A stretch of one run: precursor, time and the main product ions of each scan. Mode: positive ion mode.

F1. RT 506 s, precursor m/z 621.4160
Mass = 50.9294 112.1081 130.0799 197.9811 221.1793 222.9619 269.2249 284.8468 311.3001 411.1232 421.4991 573.3268 581.3708 605.5750 618.9213 619.4121 619.5850 621.4165
height = 102 119 100 144 135 105 102 126 107 102 123 102 107 107 123 161 105 1000

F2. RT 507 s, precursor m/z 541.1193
Mass = 150.0435 151.0385 152.0480 184.8851 188.9890 193.1156 267.0342 281.1498 285.0546 289.1454 299.0585 356.0639 364.2948 486.3464 524.4086 538.1809 539.3590 541.1192
height = 159 144 169 225 137 166 156 191 188 141 147 144 188 144 141 159 159 1000

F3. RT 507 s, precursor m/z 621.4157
Mass = 114.0891 117.0913 130.8459 158.9637 240.9597 243.2006 245.0167 347.2110 454.3009 480.2948 575.8544 579.4805 618.4581 618.4757 619.3461 619.4271 619.7227 621.4161
height = 141 239 138 129 157 121 121 126 146 129 166 126 143 183 126 180 143 1000

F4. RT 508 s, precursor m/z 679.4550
Mass = 108.0857 129.9889 142.1211 158.9588 276.8611 341.2030 439.2288 455.3367 487.3214 495.2738 563.8432 607.3875 608.3984 676.0613 676.9465 677.4405 677.5082 679.4560
height = 189 189 163 155 186 178 193 182 174 235 205 170 269 163 163 292 265 1000

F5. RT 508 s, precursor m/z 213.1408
Mass = 51.0032 70.0256 71.9778 111.0482 118.0647 120.0497 144.0839 157.0760 158.0879 159.0704 169.0769 170.0817 171.0695 171.1051 172.0968 183.0927 184.0982 199.1091
height = 201 201 206 210 229 229 271 481 234 234 435 206 220 383 234 1000 341 280

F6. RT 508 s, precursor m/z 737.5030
Mass = 90.9787 99.0814 123.0935 128.0965 129.9912 265.9681 277.2122 281.0196 309.1261 373.1732 431.0981 491.5574 506.8549 554.8569 702.4803 734.5424 735.4910 735.9625
height = 619 699 667 1000 619 794 635 794 635 651 635 826 667 889 857 841 984 778

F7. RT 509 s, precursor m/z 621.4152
Mass = 107.9614 121.1051 122.0950 155.0691 175.1361 182.9308 240.9644 242.9644 327.1190 331.2176 404.2418 460.1053 495.2662 600.0509 619.3217 619.3941 619.4095 621.4167
height = 114 130 114 114 112 130 112 117 146 127 138 132 166 138 117 143 208 1000

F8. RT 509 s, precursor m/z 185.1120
Mass = 116.9727 127.0554 128.0524 130.0591 143.1835 144.0469 144.0780 145.0712 153.0360 153.0590 155.0593 156.0696 166.0613 168.0860 169.0740 170.0805 171.0914 183.0815
height = 350 359 350 376 487 333 350 453 291 479 1000 291 402 359 803 350 402 308

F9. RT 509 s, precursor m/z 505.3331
Mass = 142.0639 155.8260 163.1146 167.1429 185.8865 188.9039 198.1205 226.9465 227.2074 234.2425 243.1165 253.8809 265.1378 323.8871 331.1959 397.1817 503.3285 505.3290
height = 199 228 191 195 224 203 166 195 174 216 178 174 212 162 170 166 266 1000

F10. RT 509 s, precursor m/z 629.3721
Mass = 136.0742 173.1556 226.9495 244.2039 245.0912 296.2173 311.2991 372.2427 403.2619 478.9559 495.3237 496.4095 501.1614 541.4264 546.3932 627.3209 627.4156 629.3704
height = 139 149 132 156 159 146 242 182 149 192 146 176 182 132 139 209 149 1000

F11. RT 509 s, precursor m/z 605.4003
Mass = 107.9655 203.1869 207.0698 226.9465 240.9583 266.9948 327.0758 357.1309 383.1285 495.2646 496.2632 517.3849 537.3847 561.3544 602.4443 602.4814 602.8381 603.4039
height = 282 294 277 463 531 254 288 266 356 723 424 243 390 260 311 271 254 1000

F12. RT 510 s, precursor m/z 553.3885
Mass = 95.0848 147.1163 203.0680 214.1405 214.9772 216.9193 228.0967 263.2876 267.0017 305.1774 310.8046 394.1732 536.6351 550.5333 550.6324 551.3583 551.6240 553.3915
height = 118 118 134 112 142 115 126 118 118 118 148 137 112 131 159 214 134 1000

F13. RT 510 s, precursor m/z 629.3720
Mass = 108.0815 139.0695 183.1033 184.1714 213.8988 281.0429 282.1184 295.1464 357.1389 401.7650 441.2113 493.3550 497.2842 547.3295 610.5604 626.3500 627.4194 629.3702
height = 137 128 119 122 113 119 134 140 108 142 169 134 131 122 134 110 305 1000

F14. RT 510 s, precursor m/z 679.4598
Mass = 128.9607 145.0858 293.2006 345.2961 387.2373 417.2430 428.1730 437.2235 475.2932 495.2889 496.2769 497.2744 551.3167 597.8646 623.4045 676.4614 677.4513 679.4618
height = 172 186 147 154 154 161 193 158 172 154 189 161 200 200 158 312 453 1000

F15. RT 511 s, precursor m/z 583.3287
Mass = 120.0540 182.1243 184.8825 197.9667 235.0416 302.1287 331.1601 370.8046 396.8610 441.2174 486.4912 497.2749 498.2390 498.2775 540.3314 581.3539 581.5168 583.3336
height = 186 236 206 271 231 191 216 186 186 307 191 1000 231 292 226 302 201 312

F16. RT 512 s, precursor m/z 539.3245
Mass = 149.0638 184.8827 235.0388 273.7834 283.0523 305.2160 308.1172 441.2144 442.2119 497.1562 497.1872 497.2769 498.2780 499.2766 516.3021 537.3342 537.3802 537.4127
height = 35 51 51 35 44 36 40 231 83 42 34 1000 331 112 40 53 54 42

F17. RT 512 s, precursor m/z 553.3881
Mass = 141.0578 171.0645 188.0600 224.0628 225.0471 268.9962 282.2793 333.0902 397.2184 417.2111 496.8367 531.6860 544.3309 548.7001 550.6237 551.1506 551.3651 553.3843
height = 106 106 115 99 104 115 111 131 97 104 106 134 115 113 286 101 182 1000

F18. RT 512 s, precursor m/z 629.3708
Mass = 130.0072 175.1418 240.1160 251.0574 307.1121 351.7210 365.2151 380.3595 541.0018 541.8726 565.4260 574.4374 581.9034 585.5196 600.0720 612.4069 626.5202 629.3710
height = 125 115 117 105 125 120 135 105 144 132 100 100 127 105 125 100 110 1000

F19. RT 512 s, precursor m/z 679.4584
Mass = 132.9921 185.1074 226.9492 243.9527 245.0762 294.8904 312.2981 404.7672 494.9706 495.2568 496.2758 501.4079 551.3259 552.3282 604.4143 677.3772 677.4340 679.4584
height = 177 143 273 146 161 140 158 199 143 193 214 140 214 220 158 146 335 1000

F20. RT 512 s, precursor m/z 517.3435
Mass = 91.1174 147.1218 249.1279 251.0458 252.0511 298.2633 307.1041 308.1095 330.6971 330.8165 347.1520 363.1738 364.1780 365.1744 458.4088 475.3746 514.2897 515.3770
height = 112 136 107 1000 199 129 689 197 97 134 107 685 223 102 119 109 102 240

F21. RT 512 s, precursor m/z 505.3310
Mass = 129.9823 155.0695 159.1158 168.1871 184.8909 195.1236 204.1532 282.1455 286.7107 303.3030 306.0685 306.9711 391.2668 406.9887 429.2781 440.1840 502.4736 505.3307
height = 148 135 148 145 203 155 135 132 145 155 152 139 171 148 135 145 148 1000

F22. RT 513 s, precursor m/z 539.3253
Mass = 90.9808 235.0427 251.0451 282.2740 282.2987 319.3870 326.9618 343.0297 360.0154 407.6801 441.2159 442.2151 497.2775 498.2835 499.2833 537.3364 537.3876 539.3242
height = 37 62 63 41 52 40 41 39 39 47 343 45 1000 467 78 54 88 47

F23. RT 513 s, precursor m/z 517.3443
Mass = 64.0385 121.0858 175.7984 178.1205 251.0473 252.0455 307.1097 308.1043 344.9604 363.1685 364.1743 365.2030 383.3196 413.2610 469.3017 515.3467 515.3625 515.3768
height = 197 180 167 163 1000 245 690 269 167 551 286 173 190 177 177 272 167 255

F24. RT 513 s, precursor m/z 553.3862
Mass = 115.9571 145.9288 160.9566 184.8992 185.0941 207.1991 239.8727 298.3529 369.2165 511.3784 530.5902 531.6223 550.4644 550.6224 551.3688 551.4636 551.6300 553.3918
height = 161 157 185 161 169 177 161 181 169 194 157 194 218 887 823 157 234 1000

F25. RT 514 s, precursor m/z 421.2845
Mass = 58.9665 109.1022 135.1175 140.1140 150.0790 205.1043 208.1083 230.1912 251.0783 252.0833 264.0962 293.1365 308.1525 319.9030 321.1538 350.2069 419.2254 419.2698
height = 198 152 187 148 184 187 145 163 1000 424 156 148 286 201 205 166 152 251

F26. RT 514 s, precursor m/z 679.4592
Mass = 75.9055 94.0727 107.9639 129.9892 175.1284 226.9473 255.9315 383.1355 395.6613 495.2624 500.8514 551.3303 551.3614 596.7714 623.2022 677.3779 677.4584 679.4566
height = 229 206 201 285 201 206 220 196 220 308 201 229 280 201 210 299 243 1000

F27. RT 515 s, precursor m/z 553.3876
Mass = 121.0957 161.8468 344.7870 357.1588 387.1758 479.2630 493.2549 495.2417 495.2727 495.8930 508.7402 515.3068 539.6426 550.6259 551.3676 551.5274 551.6231 551.8060
height = 299 230 299 293 236 253 276 316 236 316 259 236 241 351 1000 247 374 259

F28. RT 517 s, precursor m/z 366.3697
Mass = 97.8630 106.0675 117.0528 142.1617 165.1398 185.0832 200.1040 200.1600 248.1395 266.1897 284.2525 284.2941 285.2953 322.2961 324.3217 342.8011 349.2953 352.1058
height = 183 183 174 174 166 170 178 336 183 183 174 1000 320 170 212 178 249 191

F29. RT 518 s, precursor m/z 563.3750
Mass = 146.0151 158.9600 161.1356 184.8961 221.0695 281.3000 352.2920 381.1475 397.2418 441.4205 447.3112 452.2289 493.6735 535.9484 545.0922 561.3786 561.3998 563.3737
height = 94 83 88 90 99 86 86 131 83 103 96 101 92 83 94 225 150 1000

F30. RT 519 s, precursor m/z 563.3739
Mass = 127.0466 173.9083 216.9193 218.0347 226.9575 280.1693 282.8208 294.9105 313.1988 325.1568 332.1859 354.1809 486.2892 555.3304 560.5207 561.3684 561.3754 563.3729
height = 179 172 154 172 176 143 165 168 183 161 161 209 146 190 150 399 333 1000

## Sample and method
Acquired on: maXis
Dose: 10 µM
Run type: standard
Extract: methanol
Study: NIH Pharmacologically Active Library
Repository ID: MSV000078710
